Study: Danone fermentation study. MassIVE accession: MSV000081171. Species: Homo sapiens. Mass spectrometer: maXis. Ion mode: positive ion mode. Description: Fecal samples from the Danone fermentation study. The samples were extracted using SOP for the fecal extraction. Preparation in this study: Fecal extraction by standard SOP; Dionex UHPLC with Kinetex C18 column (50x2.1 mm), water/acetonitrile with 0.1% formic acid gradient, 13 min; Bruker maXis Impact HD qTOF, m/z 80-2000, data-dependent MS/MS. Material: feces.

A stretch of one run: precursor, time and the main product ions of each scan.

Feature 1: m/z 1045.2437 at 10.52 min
```
87.042 999
117.089 253
157.104 189
175.132 209
203.128 309
218.186 103
359.205 206
415.229 156
505.344 153
561.363 174
563.372 133
621.421 153
661.461 115
679.496 118
737.363 130
853.586 215
882.589 141
951.642 159
960.626 159
1023.703 466
1024.212 418
1024.695 127
1025.260 144
1041.759 133
1042.262 224
1042.778 192
1045.242 952
```

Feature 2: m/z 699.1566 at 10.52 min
```
81.031 829
87.043 720
117.086 308
215.139 308
229.141 270
233.172 597
244.168 294
247.832 270
248.164 616
273.186 412
305.877 374
313.196 530
331.214 289
389.249 336
409.782 303
447.292 341
467.283 251
503.316 242
505.336 313
559.520 682
560.520 701
561.523 426
563.367 493
621.411 374
675.452 289
679.458 530
695.717 251
696.467 999
```

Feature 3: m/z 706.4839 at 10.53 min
```
81.031 33
87.043 32
99.080 34
101.095 32
117.089 36
175.132 29
186.124 29
215.140 30
247.832 19
273.187 29
286.863 21
305.870 18
344.901 24
365.137 108
366.140 24
389.258 23
438.291 20
447.292 22
496.330 27
505.330 21
545.370 20
621.418 21
698.826 21
703.822 58
704.155 86
704.483 102
704.832 80
706.485 999
```

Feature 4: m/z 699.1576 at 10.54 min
```
81.030 930
87.044 999
117.091 630
157.121 751
175.130 647
200.121 456
233.176 577
247.830 566
267.177 502
291.218 433
302.204 335
311.295 329
331.224 323
374.243 375
409.269 675
438.287 369
438.679 375
447.301 479
467.306 364
495.331 323
496.330 554
505.329 531
559.511 624
560.523 543
583.392 341
679.454 508
696.134 693
696.807 716
```

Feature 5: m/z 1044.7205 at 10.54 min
```
81.030 205
87.043 665
145.084 150
175.132 160
203.124 237
233.175 153
261.172 244
417.241 157
475.283 157
505.328 153
535.059 136
545.361 178
649.409 185
679.457 209
737.507 390
738.515 146
795.540 219
881.589 153
911.621 324
969.660 216
970.664 136
1023.684 372
1024.192 477
1024.704 351
1025.197 251
1042.719 160
1042.757 195
1044.725 999
```

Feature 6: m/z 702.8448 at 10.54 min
```
81.031 797
87.043 862
99.080 612
101.095 430
115.074 316
117.090 901
157.123 342
186.119 420
247.833 687
255.162 309
302.209 530
325.215 436
344.899 501
363.914 283
365.138 589
389.273 329
409.261 303
447.291 472
496.333 290
496.834 342
563.382 485
603.404 283
679.459 378
699.477 999
699.972 491
700.472 498
```

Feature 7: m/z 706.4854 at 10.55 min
```
81.030 26
87.042 28
101.094 19
117.089 59
175.133 19
186.125 31
215.148 26
244.165 27
248.166 19
267.179 24
302.206 18
305.870 25
325.220 16
331.226 15
365.139 83
409.268 22
438.288 18
445.281 15
467.304 16
563.378 25
621.423 24
679.458 20
703.820 25
704.148 32
704.494 66
704.832 68
704.971 15
706.485 999
```

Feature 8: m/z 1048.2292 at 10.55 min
```
81.029 18
87.044 54
99.079 21
117.089 17
157.121 19
503.318 17
505.331 17
621.419 17
680.461 16
737.505 28
738.515 19
795.531 20
853.583 22
911.609 28
1023.726 36
1024.209 29
1024.709 20
1044.220 63
1044.730 96
1045.249 158
1045.748 132
1046.258 82
1046.574 24
1046.702 518
1048.230 999
```

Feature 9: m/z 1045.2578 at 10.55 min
```
81.033 96
87.044 211
99.079 75
117.088 152
203.123 118
399.255 77
447.288 134
563.379 84
621.420 84
622.425 90
679.469 165
737.510 82
747.509 78
795.535 85
796.548 82
853.621 72
854.597 112
969.666 78
1023.694 144
1024.711 84
1027.703 97
1039.864 75
1041.728 122
1042.243 81
1042.752 85
1043.100 71
1043.269 180
1045.249 999
```

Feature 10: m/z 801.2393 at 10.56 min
```
87.042 461
117.090 469
175.135 353
186.123 273
244.168 225
260.046 192
267.181 241
302.207 297
305.878 421
344.901 237
380.229 225
380.749 261
389.244 245
447.291 200
496.329 180
525.850 273
583.907 192
612.412 221
641.422 209
679.455 196
737.498 269
795.580 293
798.638 213
799.533 217
801.237 999
```

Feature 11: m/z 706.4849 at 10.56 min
```
87.042 27
99.079 18
101.096 27
117.091 53
175.133 24
186.124 29
215.146 22
229.144 16
233.173 20
247.829 36
267.177 24
305.872 23
325.221 21
365.134 81
366.143 20
389.251 20
438.287 21
438.788 16
467.310 16
505.333 18
621.412 16
679.461 20
699.166 16
703.815 25
704.144 46
704.497 71
704.826 71
706.484 999
```

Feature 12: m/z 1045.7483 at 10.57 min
```
81.032 133
82.034 93
87.041 391
99.078 168
101.094 140
117.090 433
197.121 98
233.174 91
255.153 151
273.191 114
389.252 165
445.276 98
447.296 238
563.383 224
621.417 163
679.468 412
680.463 254
726.752 93
737.500 147
795.546 303
853.587 193
911.632 203
997.692 102
1023.711 231
1024.212 270
1042.750 158
1044.220 557
1045.745 999
```

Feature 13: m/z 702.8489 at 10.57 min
```
81.030 999
87.045 672
117.089 913
233.177 774
247.830 868
331.225 524
344.900 639
351.227 585
365.134 864
389.251 565
409.276 450
438.286 884
447.290 651
467.308 790
467.809 422
496.338 688
505.335 450
525.348 418
563.375 770
583.393 487
621.420 720
622.422 696
679.465 700
680.456 463
699.482 995
699.974 503
700.476 569
```

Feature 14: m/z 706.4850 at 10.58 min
```
99.078 20
101.095 24
117.088 32
157.122 20
186.125 39
215.144 30
233.176 20
247.829 32
267.178 45
273.188 20
302.207 22
325.220 29
331.229 21
363.913 25
365.135 73
380.245 19
438.294 22
447.292 22
467.303 25
496.334 19
621.416 27
679.457 29
699.159 26
703.807 21
704.151 22
704.494 57
704.828 86
706.485 999
```

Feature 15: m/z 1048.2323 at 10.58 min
```
81.032 11
87.041 19
117.087 11
118.093 11
175.138 13
261.165 12
330.201 11
389.256 18
505.329 16
621.422 24
679.464 23
680.462 13
681.464 11
737.496 33
795.542 27
853.594 21
911.632 14
1023.694 12
1024.180 14
1024.225 21
1044.239 29
1044.726 56
1045.246 148
1045.752 115
1046.254 68
1046.445 15
1046.708 338
1048.229 999
```

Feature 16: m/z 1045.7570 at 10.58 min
```
81.030 105
87.043 205
99.072 143
117.089 310
157.120 111
175.131 135
221.266 97
239.161 96
244.160 102
389.246 207
390.258 125
480.801 105
563.379 201
621.412 139
679.452 145
795.542 161
853.584 143
854.594 143
911.615 109
912.637 96
969.664 97
1023.705 111
1024.221 189
1025.204 102
1036.735 100
1043.787 102
1044.230 611
1045.747 999
```

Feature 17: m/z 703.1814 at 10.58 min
```
87.041 332
101.096 319
117.091 999
175.133 438
233.171 311
244.167 502
247.829 808
267.176 407
305.868 592
306.207 311
313.196 445
325.220 605
365.137 873
389.249 433
409.265 373
409.769 476
438.789 360
447.292 450
467.308 693
496.836 391
505.341 337
525.356 399
563.375 540
583.399 319
621.415 536
679.458 507
699.473 780
699.985 814
```

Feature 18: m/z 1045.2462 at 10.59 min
```
87.043 98
175.130 115
186.121 58
197.115 55
215.149 68
255.160 67
273.187 96
337.110 62
389.263 51
445.274 49
505.337 53
621.377 80
621.432 119
622.425 86
679.463 153
737.503 101
738.504 72
795.543 154
796.550 95
853.597 69
911.631 115
969.675 88
996.197 56
1028.719 92
1042.233 51
1042.755 54
1043.724 73
1045.252 999
```

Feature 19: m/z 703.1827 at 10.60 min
```
87.041 470
99.079 603
115.075 330
117.091 999
157.121 309
175.131 578
186.125 457
215.143 519
233.177 659
244.168 450
267.180 414
365.135 524
371.236 355
380.250 519
389.255 317
400.262 363
438.285 616
447.292 570
467.313 644
496.339 345
505.337 516
563.377 370
621.414 593
679.460 759
680.468 440
698.832 327
699.476 662
699.980 639
```

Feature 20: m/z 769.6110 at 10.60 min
```
90.979 61
101.071 196
244.166 65
261.135 59
261.224 66
284.267 74
292.179 65
375.174 57
379.752 53
425.221 112
455.240 53
458.268 63
669.925 59
697.800 61
706.150 59
706.814 103
724.497 53
727.460 53
765.518 131
766.028 59
766.783 108
767.193 101
767.252 51
767.521 123
767.592 97
767.727 84
767.889 146
769.619 999
```

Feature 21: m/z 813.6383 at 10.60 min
```
158.962 56
273.189 53
283.264 73
311.020 65
343.894 53
409.038 49
480.790 46
508.985 61
563.372 45
597.405 48
649.423 52
692.942 46
706.850 52
728.498 46
741.602 51
791.531 59
809.719 61
810.073 66
810.608 79
810.920 68
811.494 46
811.959 51
812.063 141
813.646 999
```

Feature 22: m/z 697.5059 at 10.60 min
```
87.046 310
101.093 532
115.073 356
117.088 339
157.125 438
175.133 532
186.124 374
233.177 532
247.829 438
248.164 356
255.155 380
267.178 847
273.187 497
305.871 461
331.206 532
380.241 678
389.251 584
447.293 999
467.306 526
495.827 362
496.333 403
497.337 456
505.325 543
559.529 707
563.385 350
621.416 386
695.730 391
695.967 438
```

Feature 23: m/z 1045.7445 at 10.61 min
```
87.043 126
117.090 228
175.131 93
331.211 78
389.250 134
447.295 123
505.328 143
545.371 75
563.369 125
621.421 203
679.467 226
737.517 115
738.502 59
795.546 114
796.560 92
853.586 146
854.579 122
895.167 62
911.629 201
912.621 98
969.675 83
970.677 67
1024.203 64
1042.771 88
1043.279 83
1043.787 172
1044.233 385
1045.754 999
```

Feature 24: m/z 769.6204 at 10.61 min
```
100.085 41
101.069 59
215.093 49
222.134 52
226.953 41
233.164 40
338.103 46
365.133 83
366.141 50
426.201 50
453.364 41
489.946 55
545.381 55
632.925 50
642.427 49
706.508 69
725.058 44
743.153 50
765.500 59
765.691 52
766.277 52
766.416 59
766.503 89
766.838 41
767.286 50
767.515 75
767.639 62
769.619 999
```

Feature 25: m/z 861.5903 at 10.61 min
```
99.080 89
117.090 120
157.113 106
175.135 180
467.319 94
496.331 91
525.355 133
555.382 106
612.413 94
641.431 159
737.492 147
802.879 91
803.228 111
803.874 77
853.584 89
856.705 91
857.659 344
857.964 80
858.595 77
858.634 156
858.682 282
858.941 137
859.282 347
859.472 87
859.607 487
859.686 130
859.935 382
861.598 999
```

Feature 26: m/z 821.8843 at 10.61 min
```
87.043 199
101.072 85
163.002 162
200.119 117
203.128 114
226.952 112
258.157 165
276.844 90
402.738 117
411.285 106
442.330 130
655.427 90
684.379 88
685.389 104
706.154 138
706.494 88
754.946 117
786.518 114
802.885 114
803.226 205
803.587 181
808.272 114
818.577 106
819.446 109
819.551 141
819.904 393
820.237 298
821.888 999
```

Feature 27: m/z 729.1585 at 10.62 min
```
87.042 47
157.124 72
233.173 65
434.232 34
662.822 36
685.377 47
685.435 999
686.360 35
686.445 395
687.445 73
688.446 35
706.137 109
706.486 407
706.819 241
707.162 142
707.481 45
725.487 157
725.590 174
725.822 136
726.188 54
726.503 115
726.589 125
726.811 42
726.872 46
727.044 35
727.370 42
727.475 262
727.538 121
```

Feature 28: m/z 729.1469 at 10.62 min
```
99.079 47
215.171 43
447.817 51
685.436 999
686.370 80
686.438 599
687.442 121
688.442 58
692.020 43
705.473 51
706.064 43
706.148 420
706.486 627
706.811 203
707.152 230
707.479 75
725.070 55
725.500 232
725.589 204
725.831 167
726.017 69
726.169 127
726.506 76
726.540 74
726.597 197
727.397 53
727.478 369
727.619 54
```

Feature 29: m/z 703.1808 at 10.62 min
```
81.030 366
117.090 905
157.122 445
175.130 357
186.123 636
233.173 384
244.162 369
305.873 580
306.210 478
325.221 440
363.916 530
365.140 908
389.251 662
409.274 677
438.293 618
447.294 999
467.308 475
496.335 653
496.835 457
505.329 551
554.370 390
563.375 399
621.424 682
679.462 448
699.168 354
699.478 806
699.977 720
700.480 375
```

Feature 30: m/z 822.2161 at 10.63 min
```
87.041 194
165.134 121
173.056 114
226.947 139
257.169 163
313.204 118
473.260 118
686.430 201
706.499 187
706.810 278
764.876 121
796.911 125
802.891 562
803.219 423
803.556 159
803.878 278
804.212 208
806.217 149
818.039 114
818.448 118
818.603 132
819.530 132
819.925 201
820.238 687
820.452 170
820.564 954
820.657 135
822.219 999
```

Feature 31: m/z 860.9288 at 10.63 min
```
87.044 61
115.075 83
226.945 57
467.812 62
583.395 63
612.415 134
621.435 63
641.422 74
671.459 57
679.460 57
699.494 54
706.153 82
738.518 60
795.538 84
797.553 55
803.211 59
803.575 81
854.602 90
857.573 91
857.674 490
857.970 69
858.301 54
858.581 70
858.670 203
859.210 80
859.276 253
859.352 61
860.929 999
```

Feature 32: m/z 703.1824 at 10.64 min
```
81.031 479
99.079 621
117.091 999
157.123 507
175.132 621
186.124 460
233.173 473
244.163 533
247.831 582
248.165 481
267.177 563
273.185 445
305.870 569
325.222 535
365.136 851
389.253 812
409.263 582
438.282 733
447.294 748
467.310 531
505.332 584
525.351 507
563.370 458
621.418 612
679.459 505
698.824 531
699.492 730
699.974 565
```

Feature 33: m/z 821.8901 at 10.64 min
```
116.078 113
192.145 128
215.138 125
229.148 153
255.242 101
313.680 98
345.721 110
476.281 95
625.900 101
638.615 92
649.419 110
659.471 104
706.182 107
706.499 110
722.787 107
727.480 119
768.525 92
782.701 104
802.883 214
802.957 107
803.223 373
803.553 186
803.887 107
806.532 153
818.610 318
819.888 232
820.247 208
821.893 999
```

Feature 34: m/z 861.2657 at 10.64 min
```
117.090 52
233.085 53
292.229 45
293.186 60
301.205 43
363.908 48
371.252 60
409.262 112
409.762 71
421.972 45
438.292 43
467.310 56
480.351 50
496.327 43
525.357 87
679.452 92
706.474 69
749.009 46
831.977 46
853.596 56
854.583 58
857.663 326
858.062 70
858.680 247
859.268 157
859.598 225
859.686 125
861.262 999
```

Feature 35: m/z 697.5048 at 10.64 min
```
81.031 280
99.080 667
117.090 883
157.100 310
175.132 585
186.125 597
215.146 347
228.821 253
247.831 310
248.165 313
273.186 320
302.214 242
389.254 567
409.265 999
438.290 444
447.295 347
467.271 294
496.328 350
505.332 362
554.369 310
559.512 239
563.374 354
583.399 239
675.452 306
694.593 253
695.435 287
695.979 317
697.499 291
```

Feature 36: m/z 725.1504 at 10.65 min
```
87.043 146
101.067 61
121.950 45
175.135 52
186.121 53
189.020 45
267.171 59
607.383 75
648.248 61
668.861 47
685.435 999
686.437 459
687.437 51
704.464 46
706.152 301
706.404 61
706.487 153
706.820 217
721.490 188
722.494 78
722.533 58
722.574 57
723.163 60
723.506 112
723.580 78
723.635 51
725.160 366
```

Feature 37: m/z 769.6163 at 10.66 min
```
101.070 190
103.076 39
108.077 36
111.087 48
123.053 40
247.118 39
283.261 69
291.155 34
330.266 39
365.145 48
425.215 32
434.761 32
706.180 61
706.815 49
725.161 53
725.444 32
754.626 33
765.931 38
766.668 36
767.113 34
767.273 38
767.394 37
767.532 54
767.581 34
767.644 59
767.868 54
768.005 33
769.614 999
```

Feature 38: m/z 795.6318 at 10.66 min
```
99.080 237
101.095 204
215.144 175
247.828 111
264.180 111
333.247 131
337.106 225
357.776 111
380.249 172
438.286 131
467.312 251
485.280 126
495.279 129
525.351 129
525.854 129
583.405 166
612.938 190
679.444 129
706.102 123
706.147 143
747.411 117
747.480 193
791.529 166
792.030 275
792.540 219
793.491 996
794.047 213
795.632 999
```

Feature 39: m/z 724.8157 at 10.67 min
```
87.043 120
117.090 53
227.157 39
261.167 40
365.130 39
685.309 55
685.435 999
686.435 408
687.444 95
706.156 238
706.482 252
706.813 75
707.480 43
721.003 40
721.077 41
721.500 88
722.503 60
722.634 37
722.673 40
723.174 113
724.816 488
```

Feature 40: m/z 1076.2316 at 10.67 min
```
87.043 114
200.117 79
202.862 67
203.123 67
226.152 64
259.034 62
319.211 57
449.224 72
462.154 67
473.300 57
534.299 72
573.348 74
619.393 57
747.465 69
861.599 109
879.580 60
1047.757 233
1048.208 208
1048.252 213
1048.722 64
1054.221 84
1068.864 67
1072.766 97
1073.257 288
1073.772 236
1074.278 216
1074.418 87
1076.224 999
```

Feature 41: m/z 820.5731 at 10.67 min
```
81.030 213
87.040 300
117.090 218
154.143 229
175.133 213
413.262 186
423.777 175
535.351 202
541.298 175
685.442 273
685.901 175
706.815 246
715.367 202
787.052 175
787.901 218
802.881 180
803.132 175
803.586 186
810.712 186
816.557 546
816.681 213
817.061 442
817.258 202
817.436 344
817.535 229
817.599 246
818.572 513
820.573 999
```

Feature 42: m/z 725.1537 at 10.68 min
```
87.043 118
117.087 58
203.130 110
244.160 46
261.167 52
337.102 52
663.442 55
685.438 999
686.436 226
706.154 179
706.483 263
706.814 185
710.510 42
721.389 65
721.525 87
721.579 48
722.510 142
722.853 42
723.164 226
723.231 49
723.439 80
723.503 200
723.606 87
725.150 852
```

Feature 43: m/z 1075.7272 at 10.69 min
```
87.042 88
115.074 97
117.089 55
226.953 78
255.118 55
333.217 74
355.065 55
417.244 82
561.362 58
649.410 55
706.482 115
803.557 68
906.079 60
921.629 86
958.243 62
1003.148 80
1047.720 158
1048.237 226
1048.741 146
1049.214 78
1071.794 68
1072.772 58
1072.800 66
1073.264 263
1073.682 60
1073.747 331
1074.081 84
1075.731 999
```

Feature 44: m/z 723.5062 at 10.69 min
```
87.043 176
117.091 200
203.128 109
214.147 69
283.269 75
285.861 75
646.067 65
663.450 98
685.357 101
685.434 999
686.354 69
686.446 288
706.170 268
706.484 135
718.460 66
720.005 69
720.504 66
721.131 83
721.510 340
721.614 118
723.496 313
```

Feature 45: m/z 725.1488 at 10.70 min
```
87.045 86
99.081 66
200.119 50
203.132 49
283.268 50
337.105 65
587.550 61
664.461 60
685.434 939
686.393 72
686.439 368
687.444 69
690.473 51
706.151 353
706.486 197
706.813 183
721.509 115
722.172 70
722.517 121
722.596 45
723.176 221
723.426 72
723.494 313
723.600 90
725.156 999
```

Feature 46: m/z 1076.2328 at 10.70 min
```
87.040 28
203.125 42
357.193 27
475.278 31
502.867 28
503.329 32
506.333 28
591.398 37
623.936 41
706.826 35
706.917 30
707.438 34
725.832 27
989.707 35
1018.427 32
1047.751 75
1048.226 114
1052.604 29
1052.691 37
1052.734 37
1053.214 48
1053.739 64
1073.234 66
1073.300 31
1073.747 131
1074.149 42
1074.279 64
1076.234 999
```

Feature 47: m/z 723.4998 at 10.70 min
```
81.028 100
87.044 451
175.129 73
200.126 89
258.158 111
283.263 155
287.195 109
353.901 73
371.242 80
373.247 86
517.331 102
551.319 75
560.551 96
680.457 73
685.437 999
686.441 428
687.434 128
689.716 71
706.153 114
706.487 278
720.012 132
720.485 111
720.652 82
721.444 75
721.512 125
721.637 107
723.505 473
```

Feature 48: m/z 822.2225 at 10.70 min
```
87.043 316
157.002 114
200.121 205
261.171 94
287.142 116
332.264 127
337.106 125
355.251 97
399.305 102
421.966 122
445.302 111
649.418 94
685.440 243
779.514 108
787.029 144
791.161 122
799.049 94
802.882 288
803.217 338
806.859 180
818.514 114
818.581 174
819.653 114
819.920 316
820.237 581
820.555 484
820.700 100
822.219 999
```

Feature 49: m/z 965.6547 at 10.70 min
```
87.040 58
122.984 89
157.100 73
157.120 52
189.112 56
209.074 62
264.965 56
326.327 87
337.108 58
401.043 64
642.772 52
700.694 81
706.161 75
706.486 120
773.849 54
817.233 60
921.599 141
931.634 68
942.645 62
961.170 247
961.669 238
962.051 93
962.208 91
962.657 131
963.182 153
963.689 164
963.891 68
965.664 999
```

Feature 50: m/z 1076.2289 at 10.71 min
```
87.042 56
285.699 31
329.240 26
337.115 48
357.175 25
821.579 36
989.692 25
990.154 37
1024.226 38
1046.674 29
1047.724 58
1048.244 49
1048.718 38
1051.975 27
1052.721 72
1053.745 47
1054.233 40
1069.427 26
1072.837 28
1073.195 44
1073.260 161
1073.662 42
1073.750 265
1073.943 27
1074.257 174
1074.508 26
1074.673 29
1076.229 999
```

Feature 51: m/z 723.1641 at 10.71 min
```
87.042 215
117.090 108
200.124 139
208.873 72
233.172 67
273.175 69
283.263 90
313.199 106
541.699 67
663.447 83
685.359 92
685.435 999
686.390 112
686.439 343
719.352 72
719.482 112
720.439 70
720.495 73
720.633 123
720.847 97
720.988 65
721.451 109
721.499 270
721.588 139
721.633 118
723.160 310
```
